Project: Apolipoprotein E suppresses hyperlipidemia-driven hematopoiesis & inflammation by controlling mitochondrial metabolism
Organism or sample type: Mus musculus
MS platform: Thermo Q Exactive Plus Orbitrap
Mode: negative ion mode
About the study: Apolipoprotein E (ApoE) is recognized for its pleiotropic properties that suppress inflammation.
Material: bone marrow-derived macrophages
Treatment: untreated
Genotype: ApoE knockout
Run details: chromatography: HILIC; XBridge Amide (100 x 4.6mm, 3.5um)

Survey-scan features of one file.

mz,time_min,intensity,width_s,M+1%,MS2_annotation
209.9492,0.11,2.8e6,7,13,
134.8948,0.14,1.8e7,21,-,
136.8919,0.14,6.0e6,21,-,
61.9883,0.14,5.8e6,11,-,
135.8949,0.14,2.1e6,19,-,
61.9883,0.20,4.6e6,10,-,
89.0247,0.20,2.0e6,11,-,
60.0171,0.35,3.8e6,23,1,
61.9883,0.38,4.2e6,9,-,
61.9883,0.44,3.6e6,12,-,
89.0248,0.73,2.1e6,11,-,
65.0145,0.73,1.7e6,16,-,
60.0171,0.76,3.6e6,11,-,
158.9392,0.76,1.3e6,21,-,
61.9883,0.79,2.7e6,16,-,
89.0247,0.81,2.2e6,19,-,
60.0171,0.87,3.3e6,9,-,
61.9883,0.93,2.2e6,9,-,
158.9392,1.05,1.2e6,30,-,
61.0180,1.16,2.3e6,35,-,
61.0181,1.28,2.1e6,12,-,
155.0019,1.42,4.8e6,17,-,
61.9883,1.42,1.6e6,19,-,
156.9910,1.54,8.2e6,17,-,
61.0180,1.54,2.3e6,33,-,
60.0171,1.60,3.6e6,35,-,
158.9392,1.60,1.1e6,35,-,
88.0407,1.69,1.1e6,31,-,
119.0350,1.72,1.1e7,75,5,
65.0145,1.80,1.8e6,31,-,
60.0171,1.89,3.6e6,23,-,
89.0247,1.95,2.1e6,12,-,
61.0180,2.04,2.3e6,12,-,
88.0407,2.04,1.1e6,7,-,
134.8948,2.09,2.3e6,23,-,
88.0407,2.12,1.1e6,7,-,
60.0171,2.24,3.6e6,7,-,
65.0145,2.24,1.8e6,57,-,
61.0180,2.27,2.4e6,21,-,
60.0171,2.30,3.6e6,19,-,
241.0306,2.30,1.1e6,78,5,
156.9910,2.38,1.1e7,135,-,
217.0032,2.38,1.2e6,135,6,
119.0351,2.59,1.0e7,51,-,
498.9304,2.67,3.2e6,12,8,
116.9287,2.82,2.5e6,115,-,
158.9392,2.82,1.2e6,55,-,
100.9461,2.85,4.3e6,12,-,
412.9672,2.85,2.6e6,10,8,
307.1953,2.85,2.5e6,8,14,
155.0019,2.87,5.1e6,121,-,
61.0180,2.87,2.5e6,51,-,
293.1795,2.87,2.3e6,10,15,
279.1639,2.87,1.3e6,8,14,
315.0110,2.87,1.3e6,12,12,
265.1481,2.90,2.3e7,10,13,
98.9490,2.90,1.1e7,10,-,
339.2006,2.90,3.5e6,10,17,
313.0789,2.93,6.7e6,13,-,
695.3169,2.93,3.5e6,10,41,
314.0784,2.93,1.3e6,12,-,
128.0355,2.93,1.2e6,87,-,C5H6NO3-
239.0599,2.96,1.3e7,12,2,
325.1849,2.96,8.3e6,10,19,
165.0411,2.96,6.9e6,13,4,
223.0286,2.96,1.8e6,12,-,
240.0588,2.96,1.5e6,12,8,
134.8949,2.98,1.9e7,15,-,
298.1300,2.98,1.4e7,10,14,
311.1691,2.98,1.2e7,10,17,
136.8919,2.98,6.2e6,15,-,
135.8950,2.98,2.1e6,15,5,
259.1189,2.98,1.3e6,13,13,
297.1534,3.01,4.8e6,10,15,
343.1710,3.01,3.6e6,8,24,
388.1561,3.01,2.5e6,8,23,
294.0656,3.01,1.9e6,12,11,
273.1274,3.01,1.3e6,10,25,
365.1402,3.04,1.3e6,10,21,
168.9896,3.04,1.2e6,13,-,
434.2669,3.07,2.1e7,8,24,
374.2457,3.07,8.7e6,10,20,
187.0074,3.07,3.7e6,8,7,
417.3232,3.07,1.2e6,8,26,
200.0567,3.09,6.3e6,10,8,
225.1499,3.09,4.9e6,10,12,
296.0450,3.09,3.2e6,10,19,
410.2224,3.09,2.3e6,10,23,
61.9883,3.09,1.7e6,20,-,
389.2917,3.09,1.3e6,8,25,
214.0513,3.12,2.4e6,8,12,
229.1447,3.15,3.0e6,10,11,
331.2648,3.15,2.5e6,8,23,
185.1549,3.15,1.9e6,10,10,
291.1451,3.15,1.2e6,12,-,
311.2959,3.15,1.2e6,8,20,
327.2335,3.18,7.4e6,8,22,
270.0258,3.18,5.5e6,10,11,
329.2491,3.18,4.5e6,8,24,
289.1295,3.18,2.7e6,8,11,
269.1396,3.18,1.7e6,13,16,
381.2418,3.18,1.6e6,10,22,
365.2682,3.18,1.4e6,10,19,
473.2187,3.18,1.4e6,10,31,
305.2489,3.18,1.2e6,8,19,
182.0099,3.18,1.1e6,10,-,
283.2645,3.20,9.8e7,10,19,
281.2490,3.20,2.0e7,8,18,
445.1874,3.20,9.0e6,8,24,
303.2333,3.20,7.0e6,10,20,
379.2529,3.20,2.4e6,10,21,
343.2860,3.20,1.8e6,10,26,
445.2007,3.20,1.7e6,8,28,
421.1560,3.20,1.6e6,8,-,
239.1292,3.23,2.2e7,10,13,
279.2333,3.23,7.7e6,8,17,
269.2488,3.23,2.7e6,12,22,
195.1393,3.23,1.8e6,12,17,
539.5044,3.23,1.5e6,7,-,
287.1058,3.23,1.3e6,10,15,
182.0210,3.23,1.3e6,12,-,
255.2332,3.26,1.8e8,8,17,
241.1448,3.26,8.2e7,10,14,
197.1550,3.26,1.5e7,10,11,
257.1396,3.26,1.5e7,12,13,
483.2969,3.26,6.3e6,7,28,
315.2546,3.26,4.1e6,8,17,
351.2215,3.26,2.9e6,8,19,
353.2105,3.26,2.1e6,7,22,
337.2366,3.26,1.9e6,10,28,
511.4736,3.26,1.8e6,7,34,
241.2174,3.29,7.2e6,12,15,
60.0171,3.29,4.8e6,103,-,
253.2177,3.29,4.2e6,10,16,
245.1396,3.29,4.2e6,8,11,
301.2025,3.29,2.9e6,10,16,
249.1532,3.29,2.3e6,10,15,
225.0622,3.29,1.2e6,8,-,
211.1342,3.31,3.4e6,8,13,
138.0198,3.31,1.4e6,8,-,
165.0410,3.31,1.4e6,8,-,
227.2019,3.34,1.9e7,8,14,
255.1242,3.34,6.0e6,13,14,
183.1393,3.34,5.5e6,8,10,
297.2439,3.34,3.3e6,12,20,
213.1863,3.37,1.6e7,10,14,
162.9031,3.37,1.1e6,10,-,
295.1555,3.40,4.1e6,9,16,
121.0296,3.40,2.9e6,12,9,
279.1605,3.40,2.4e6,9,20,
215.1291,3.40,2.0e6,18,11,
151.0402,3.40,1.2e6,10,-,
199.1344,3.43,1.7e7,10,11,
146.9086,3.43,2.9e6,8,-,
146.0250,3.43,1.7e6,8,10,
148.9067,3.43,1.2e6,8,-,
199.1705,3.46,4.3e7,8,13,
112.9857,3.46,2.5e6,12,-,
299.2595,3.46,2.4e6,8,20,
277.1448,3.46,1.9e6,10,16,
224.8037,3.46,1.3e6,12,-,
269.2124,3.48,9.4e6,10,16,
126.9052,3.51,2.7e7,10,-,
316.7396,3.51,6.6e6,8,-,
215.8379,3.51,3.2e6,10,-,
318.7377,3.51,2.9e6,8,-,
185.1548,3.54,1.3e7,8,11,
255.1969,3.54,5.4e6,12,13,
217.8361,3.54,1.5e6,10,-,
185.1186,3.57,2.5e7,8,11,
119.0351,3.57,9.4e6,13,-,
273.1345,3.57,3.8e6,10,13,
123.9022,3.59,4.4e6,12,-,
213.1135,3.59,2.2e6,15,10,
171.1393,3.62,1.6e7,8,11,
271.2280,3.62,8.5e6,10,14,
125.9001,3.62,2.5e6,13,-,
241.1811,3.65,9.6e6,12,14,
199.0979,3.65,3.9e6,13,10,
309.1711,3.68,8.0e6,12,18,
269.1396,3.68,6.8e6,10,13,
243.1604,3.68,2.8e6,10,13,
293.1761,3.70,9.5e6,8,16,
119.0351,3.70,9.0e6,8,-,
257.2125,3.73,4.9e6,12,17,
239.0329,3.73,1.9e6,8,-,
235.1705,3.73,1.6e6,7,16,
722.5174,3.73,1.2e6,8,47,
157.1236,3.76,7.3e7,8,10,
227.1655,3.76,1.6e7,10,13,
447.1350,3.76,9.8e6,8,19,
61.0180,3.76,2.5e6,47,3,
341.1612,3.76,1.9e6,8,20,
185.0822,3.76,1.6e6,13,9,
164.0719,3.76,1.3e6,7,-,
273.1709,3.79,8.2e6,10,13,
145.0872,3.79,8.2e6,10,7,
187.0979,3.79,5.7e6,18,8,
229.1447,3.79,3.9e6,17,12,
130.0875,3.79,3.3e6,238,-,C6H12NO2-
